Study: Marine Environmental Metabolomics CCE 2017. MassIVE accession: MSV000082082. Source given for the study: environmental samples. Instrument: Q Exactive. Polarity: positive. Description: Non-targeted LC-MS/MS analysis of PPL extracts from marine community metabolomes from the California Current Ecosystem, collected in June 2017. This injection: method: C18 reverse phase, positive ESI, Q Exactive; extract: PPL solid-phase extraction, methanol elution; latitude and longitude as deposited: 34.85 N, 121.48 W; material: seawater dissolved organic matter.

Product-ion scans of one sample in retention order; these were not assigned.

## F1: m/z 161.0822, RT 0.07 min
dominant: 120.0557, 161.0825
major: 93.0448
minor: 79.0293, 92.0496, 95.0604, 96.0445, 119.0605, 121.0636, 134.0714

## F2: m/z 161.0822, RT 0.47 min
dominant: 120.0558, 161.0826
major: 93.0449
minor: 79.0294, 92.0493, 95.0606, 96.0445, 119.0607, 121.0637, 134.0715

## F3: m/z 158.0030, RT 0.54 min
dominant: 125.0026
major: 97.0077, 106.9920
trace: 78.9973, 148.0185

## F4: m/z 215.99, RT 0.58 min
dominant: 157.0262, 192.9775
major: 198.0741
minor: 180.0631, 210.9880
trace: 112.0870, 143.0317, 157.0470, 168.0633, 206.0344

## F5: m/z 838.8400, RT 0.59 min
dominant: 80.9481
major: 196.8653, 198.8622, 254.8237, 256.8211
minor: 82.9451
trace: 138.9070, 216.9231, 258.8189, 372.7394

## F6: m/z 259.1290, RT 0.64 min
dominant: 259.1282
minor: 184.0845, 244.1056
trace: 151.0867, 170.0816, 185.0914, 212.0790, 213.0872, 223.1082, 241.1159

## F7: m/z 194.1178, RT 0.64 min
dominant: 194.1178
minor: 135.0441
trace: 107.0493, 121.0887, 121.9894, 131.0705, 132.0737, 148.1121, 162.0915, 176.1069

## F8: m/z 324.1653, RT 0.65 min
dominant: 292.1389
major: 130.0865
minor: 87.0442, 98.0602, 116.0707, 146.0814, 160.0971, 274.1283
trace: 260.1132, 306.1526

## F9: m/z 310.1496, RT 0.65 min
dominant: 278.1234
major: 158.0815
minor: 98.0602, 116.0707, 124.1123, 130.0865, 148.0971, 218.1025, 260.1129, 292.1356

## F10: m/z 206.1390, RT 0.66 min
dominant: 174.1128, 206.1379
major: 88.0759, 98.0602
minor: 112.0759, 116.0707, 118.0864, 132.1021, 142.0865, 156.1021

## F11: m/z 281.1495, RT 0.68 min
dominant: 281.1497
minor: 245.1288, 263.1390
trace: 126.0550, 193.1343, 204.0865, 219.1492, 221.1282, 237.1232, 263.1040

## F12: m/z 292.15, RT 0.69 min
dominant: 274.1444
major: 96.0810
minor: 176.1428, 228.1393, 232.1338, 246.1130, 256.1340, 274.1080, 274.1807, 275.1400
